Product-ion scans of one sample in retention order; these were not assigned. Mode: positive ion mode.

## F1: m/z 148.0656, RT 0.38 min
Strong [> 20 %] at m/z 130.048, 80.974, 118.966, 104.053, 105.046, 130.085, 131.045, 83.925, 110.971, 103.052, 133.030, 146.087, 122.134, 129.988, 132.081, 131.086, 91.064, 119.044.

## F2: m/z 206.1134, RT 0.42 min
Strong [> 20 %] at m/z 204.087, 158.097, 153.084, 204.129, 137.080, 204.027, 185.100, 190.067, 173.053, 161.860, 186.112, 169.076, 129.023, 141.122, 171.103.
Weak [≤ 20 %] at m/z 120.078.

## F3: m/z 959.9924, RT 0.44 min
Strong [> 20 %] at m/z 148.023, 455.112, 527.121, 349.020, 689.091, 405.137, 185.951, 607.984, 958.007, 199.066, 353.997, 356.920, 195.964, 651.009, 835.983, 258.926, 300.038, 339.933, 295.060, 958.432, 521.975, 560.924, 654.095, 615.075, 439.522, 563.156, 196.868, 383.093, 531.118, 753.776, 596.127, 383.132, 734.536, 759.409, 721.600.
Weak [≤ 20 %] at m/z 644.566.

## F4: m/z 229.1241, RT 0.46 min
Strong [> 20 %] at m/z 183.106, 116.070, 121.081, 164.961, 96.048, 115.035, 128.949, 138.023, 213.074, 183.013, 167.074, 182.957, 212.088, 119.910, 118.085, 210.046, 119.958, 129.046, 185.173, 78.980, 227.100, 209.144, 118.938, 227.145, 195.093, 91.053.
Weak [≤ 20 %] at m/z 101.072, 87.883.

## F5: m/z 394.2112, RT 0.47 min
Strong [> 20 %] at m/z 120.080, 166.087, 229.117, 121.083, 227.064, 139.082, 275.163.
Weak [≤ 20 %] at m/z 211.089, 107.044, 221.093, 229.162, 251.944, 302.068, 304.092, 343.074, 223.229, 361.295, 190.014, 375.304, 230.097, 301.688, 356.319, 306.094, 367.087, 209.096, 235.062, 279.158, 266.991, 230.124, 234.870, 149.017, 325.203, 250.985, 296.100, 374.221, 353.215.

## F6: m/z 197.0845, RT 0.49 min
Strong [> 20 %] at m/z 195.122, 179.085, 151.038, 112.016, 172.031, 133.101, 154.949, 110.072, 172.993, 152.040.
Weak [≤ 20 %] at m/z 177.016, 179.047, 181.900, 180.082, 94.899, 110.124, 138.065, 165.089, 137.131.

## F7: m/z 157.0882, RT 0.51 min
Strong [> 20 %] at m/z 141.091, 110.069, 140.100, 121.066, 141.960, 109.074, 142.064, 111.078, 139.072, 155.026, 130.072, 137.850, 94.937, 131.873.
Weak [≤ 20 %] at m/z 139.132.

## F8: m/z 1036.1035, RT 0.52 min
Strong [> 20 %] at m/z 922.003, 116.069, 115.083, 457.016, 291.030, 815.118, 122.079, 681.048, 771.147, 868.095, 485.146, 806.651, 465.136, 651.111, 697.097, 772.607, 923.060, 280.133, 363.041, 239.098, 922.093, 895.033, 773.204, 991.641, 874.139, 943.990, 587.259, 685.163, 837.042, 1032.469, 697.186, 866.167, 923.006, 434.082, 526.765, 787.106.

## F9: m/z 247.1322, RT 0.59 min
Strong [> 20 %] at m/z 245.196, 217.140, 228.129, 195.123, 168.037, 229.127, 149.981, 210.130, 212.099, 211.109, 183.119, 184.111, 201.119, 100.990, 156.970, 230.012, 245.108, 187.123, 228.090, 188.061, 203.019.
Weak [≤ 20 %] at m/z 115.101, 113.107, 182.053, 187.093.

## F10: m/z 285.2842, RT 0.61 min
Strong [> 20 %] at m/z 285.281, 267.176, 156.975, 253.146, 189.091, 111.080, 226.114, 183.911, 194.041, 225.148, 283.118, 184.076, 269.066, 201.115, 283.150, 152.974, 226.959, 283.280, 244.237.
Weak [≤ 20 %] at m/z 230.018, 195.118.

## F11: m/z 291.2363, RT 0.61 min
Strong [> 20 %] at m/z 160.132, 271.117, 223.072, 208.995, 205.006, 160.975, 229.090, 157.089, 195.037, 153.980, 103.091, 265.792, 243.112, 273.222, 130.049, 257.139, 275.275, 289.213, 289.287, 151.018, 152.042, 275.100, 151.998, 193.047, 289.064, 247.113, 113.973, 201.118, 132.070, 218.127, 238.886.
Weak [≤ 20 %] at m/z 254.183, 253.824, 252.982.

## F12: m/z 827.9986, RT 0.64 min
Strong [> 20 %] at m/z 825.973, 506.003, 698.674, 648.007, 402.857, 573.899, 648.508, 115.016, 254.253, 329.101, 477.140, 227.082, 581.807, 678.967, 254.923, 601.109, 683.986, 821.340, 824.892, 475.117, 660.187, 493.798, 588.286, 673.962, 149.029, 658.950, 722.953, 531.893, 827.987, 623.261.

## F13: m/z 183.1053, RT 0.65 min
Strong [> 20 %] at m/z 165.053, 148.966, 95.048, 124.049, 167.092, 116.971, 141.962, 181.080, 123.038, 153.055, 122.066, 136.080, 143.995, 159.959, 181.115.

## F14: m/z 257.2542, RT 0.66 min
Strong [> 20 %] at m/z 241.115, 216.135, 215.048, 239.055, 255.021, 226.971, 157.090, 220.215, 239.129, 216.045, 153.070, 255.129, 241.909, 255.065, 117.102, 225.109.

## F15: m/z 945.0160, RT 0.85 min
Strong [> 20 %] at m/z 448.985, 807.256, 439.889, 666.928, 945.004, 891.737, 883.160, 422.991, 920.752, 285.122, 795.913, 561.919, 639.141, 689.268, 764.991, 881.958, 825.943, 829.029, 717.878, 807.521, 774.682, 808.534, 809.734, 809.672, 812.767, 807.996.
Weak [≤ 20 %] at m/z 809.123.

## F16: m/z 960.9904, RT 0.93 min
Strong [> 20 %] at m/z 205.100, 832.505, 377.961, 854.672, 255.155, 768.088, 906.591, 708.037, 195.814, 564.503, 565.207, 600.255, 409.185, 951.900, 826.556, 830.027, 771.180, 957.992, 617.056, 846.460, 851.876, 868.042, 433.957, 689.112, 715.966, 746.973, 787.620, 497.840, 501.162, 542.790, 502.170, 658.107, 849.966, 739.074, 360.864, 243.056.

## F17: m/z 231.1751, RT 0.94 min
Strong [> 20 %] at m/z 229.116, 231.171, 183.113, 219.015, 208.980, 195.085, 172.988, 211.112, 228.800, 171.137, 215.127, 210.035, 149.095, 116.071, 229.154, 137.033, 151.035, 213.074.
Weak [≤ 20 %] at m/z 113.966, 189.951, 229.216, 197.119, 118.089, 161.020, 175.998, 195.154.

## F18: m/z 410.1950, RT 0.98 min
Strong [> 20 %] at m/z 205.099, 188.071, 321.210, 139.145, 137.061, 164.047, 183.098, 246.941, 118.073, 146.063, 342.176, 168.068, 251.278, 132.977, 199.094, 229.102, 308.938, 238.062, 331.141, 250.072, 269.272.
Weak [≤ 20 %] at m/z 345.948, 270.282, 269.863, 267.967, 338.339.

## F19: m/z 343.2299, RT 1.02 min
Strong [> 20 %] at m/z 183.100, 217.956, 284.309, 198.166, 297.156, 323.035, 188.214, 184.108, 237.145, 153.050, 163.074, 184.062, 324.020, 325.131, 123.042, 209.073, 181.045, 184.138, 267.160, 132.952, 243.056, 341.083, 187.180, 341.304, 281.134.
Weak [≤ 20 %] at m/z 341.138, 186.044.

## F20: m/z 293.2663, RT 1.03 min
Strong [> 20 %] at m/z 160.133, 139.038, 161.135, 207.060, 257.034, 249.053, 182.077, 125.062, 124.049, 94.032, 124.102, 140.112, 274.213, 181.083, 291.092, 135.959, 219.163, 237.246, 254.916, 143.046, 165.053, 183.099, 123.043, 147.048, 165.094.
Weak [≤ 20 %] at m/z 129.021, 142.121, 140.043, 141.129, 159.853, 205.083, 208.075, 208.989, 273.080, 291.073, 162.095.

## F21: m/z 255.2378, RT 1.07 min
Strong [> 20 %] at m/z 239.150, 214.127, 104.124, 235.178, 180.090, 129.071, 111.116, 197.083, 248.212, 229.940, 182.166, 199.170, 209.121, 195.065, 102.021.
Weak [≤ 20 %] at m/z 152.037, 167.074, 174.991, 193.075, 219.213, 195.115, 157.125, 176.794, 180.828, 237.218, 185.144, 240.145, 240.917, 239.732.

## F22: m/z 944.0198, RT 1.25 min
Strong [> 20 %] at m/z 559.887, 791.064, 342.245, 858.155, 738.181, 505.869, 689.184, 501.175, 635.137, 299.032, 729.721, 759.151.
Weak [≤ 20 %] at m/z 556.812, 809.570.

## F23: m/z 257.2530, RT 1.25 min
Strong [> 20 %] at m/z 257.256, 141.093, 238.215, 255.132, 239.152, 255.078, 131.104, 240.157, 116.966, 149.124, 195.118, 114.085, 237.210, 108.004, 203.181, 208.095, 124.084, 208.940, 214.016, 199.102.
Weak [≤ 20 %] at m/z 242.848, 255.234, 141.919.

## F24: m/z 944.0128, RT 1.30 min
Strong [> 20 %] at m/z 941.221, 712.306, 281.103, 561.051, 624.897, 467.181, 805.571, 852.933, 372.832, 866.670, 709.361, 816.015, 237.074, 686.966, 822.686, 677.417, 814.089, 501.162, 714.076, 828.118, 750.485, 713.231.
Weak [≤ 20 %] at m/z 866.811, 487.811.

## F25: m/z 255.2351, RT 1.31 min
Strong [> 20 %] at m/z 181.160, 238.227, 221.082, 211.063, 237.144, 237.252, 208.986, 239.147, 237.224, 253.124, 219.224, 119.085, 196.226, 182.048, 213.184, 253.051.

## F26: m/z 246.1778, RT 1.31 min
Strong [> 20 %] at m/z 136.080, 227.883, 115.054, 244.090, 152.197, 183.113, 229.121, 187.098, 120.021, 202.073, 227.172, 152.841, 227.193, 185.005, 142.986, 155.066, 153.067, 198.146, 237.169, 199.001, 198.165.

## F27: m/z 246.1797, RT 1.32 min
Strong [> 20 %] at m/z 246.176, 140.956, 229.159, 244.174, 118.082, 186.918, 227.054, 96.061, 229.112, 227.165, 159.064, 244.199, 184.102, 189.228.
Weak [≤ 20 %] at m/z 217.137, 211.173, 213.106, 206.113.

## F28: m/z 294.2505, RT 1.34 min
Strong [> 20 %] at m/z 160.134, 161.136, 181.090, 98.095, 107.083, 140.109, 166.063, 124.042, 127.095, 292.083, 162.133, 139.041.
Weak [≤ 20 %] at m/z 278.181, 179.069, 292.239, 247.106, 231.106, 160.064, 243.826, 294.247, 81.940.

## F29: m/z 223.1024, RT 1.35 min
Strong [> 20 %] at m/z 207.139, 195.026, 152.966, 180.111, 171.132, 207.069, 113.021, 114.089, 141.967, 171.098, 190.995, 180.943, 125.057, 150.056, 173.024, 104.981, 161.131, 149.019, 174.991, 116.977, 170.074, 213.074, 189.902.

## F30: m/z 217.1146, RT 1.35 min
Strong [> 20 %] at m/z 183.103, 157.082, 184.100, 109.101, 198.959, 181.082, 201.016, 212.018, 114.087, 181.932, 137.094, 200.055.
Weak [≤ 20 %] at m/z 202.098.

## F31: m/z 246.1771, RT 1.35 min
Strong [> 20 %] at m/z 184.108, 147.029, 212.105, 149.131, 183.105, 205.086, 187.096, 226.018, 103.073, 150.854, 163.146, 229.119, 114.089, 187.077, 215.060, 179.039, 152.942.
Weak [≤ 20 %] at m/z 102.912.

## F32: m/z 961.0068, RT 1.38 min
Strong [> 20 %] at m/z 710.491, 614.808, 195.068, 547.129, 445.126, 552.706, 213.077, 383.089, 562.938, 873.162, 743.918, 837.082, 536.064, 806.950, 698.179, 789.201, 353.125, 958.043, 536.705, 715.097, 845.776, 707.497, 927.352, 957.993, 179.167, 653.209.
Weak [≤ 20 %] at m/z 763.060.

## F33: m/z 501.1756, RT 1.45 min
Strong [> 20 %] at m/z 206.053, 400.205, 303.124, 75.931, 305.179, 341.234, 445.105, 406.023, 442.289, 445.001, 463.018, 327.068, 441.306, 494.010, 391.006.

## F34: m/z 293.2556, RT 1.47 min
Strong [> 20 %] at m/z 160.134, 139.042, 123.044, 161.056, 183.102, 270.989, 136.070, 120.080, 291.085, 182.083, 203.067, 119.055, 249.163, 165.035, 181.080, 205.103, 151.075, 246.122, 159.031.
Weak [≤ 20 %] at m/z 273.077, 145.095, 249.021, 161.974, 174.982.

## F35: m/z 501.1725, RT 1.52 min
Strong [> 20 %] at m/z 501.168, 310.956, 265.195, 410.059, 328.650, 490.174, 303.117, 250.755, 182.080, 213.106, 498.217, 352.012, 499.097, 299.070, 426.839, 331.702.
Weak [≤ 20 %] at m/z 304.130, 298.059.

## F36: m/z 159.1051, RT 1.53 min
Strong [> 20 %] at m/z 141.091, 111.045, 130.065, 113.099, 97.067, 123.073, 142.119, 97.965, 121.965, 98.891.

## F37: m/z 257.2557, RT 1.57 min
Strong [> 20 %] at m/z 219.210, 162.065, 196.098, 129.057, 255.116, 255.078, 140.961, 196.056, 214.964, 239.100, 125.095, 239.147, 223.131, 123.075, 239.064.
Weak [≤ 20 %] at m/z 213.228.

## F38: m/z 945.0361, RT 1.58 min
Strong [> 20 %] at m/z 421.025, 594.011, 938.159, 199.100, 303.031, 383.113, 693.507, 221.082, 658.970, 885.337, 502.910, 809.332, 770.810, 363.060, 379.030, 338.973, 486.950, 471.843, 451.016, 111.976, 926.359, 666.851, 501.153.

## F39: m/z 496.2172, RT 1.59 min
Strong [> 20 %] at m/z 185.083, 281.101, 153.049, 170.058, 186.082, 273.212, 142.057, 167.069, 182.053, 122.036, 227.098, 300.158, 329.173, 409.036, 170.087, 311.118, 313.115, 209.074, 295.111, 347.705, 341.101, 134.058, 168.071, 195.057, 434.239, 453.085, 471.303, 255.117, 494.214, 290.009.
Weak [≤ 20 %] at m/z 204.129, 320.967, 163.057, 280.717, 347.134, 348.158.

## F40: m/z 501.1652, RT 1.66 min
Strong [> 20 %] at m/z 409.133, 235.975, 154.066, 284.088, 122.082, 368.981, 137.059, 365.933, 291.089, 292.066, 187.088, 303.122, 408.147, 183.008, 285.078, 215.054, 461.939, 181.903, 283.196, 251.013, 443.030, 304.085, 308.896, 317.079, 313.076, 284.111, 462.941, 361.068, 343.314.
Weak [≤ 20 %] at m/z 266.932, 466.154, 316.721.

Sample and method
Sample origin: Homo sapiens
Acquired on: maXis
Preparation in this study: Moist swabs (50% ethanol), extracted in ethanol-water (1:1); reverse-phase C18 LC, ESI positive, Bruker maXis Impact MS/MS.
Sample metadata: material: skin swab
Title: 3D molecular analysis of skin surface -man -Woman. MS/MS Data
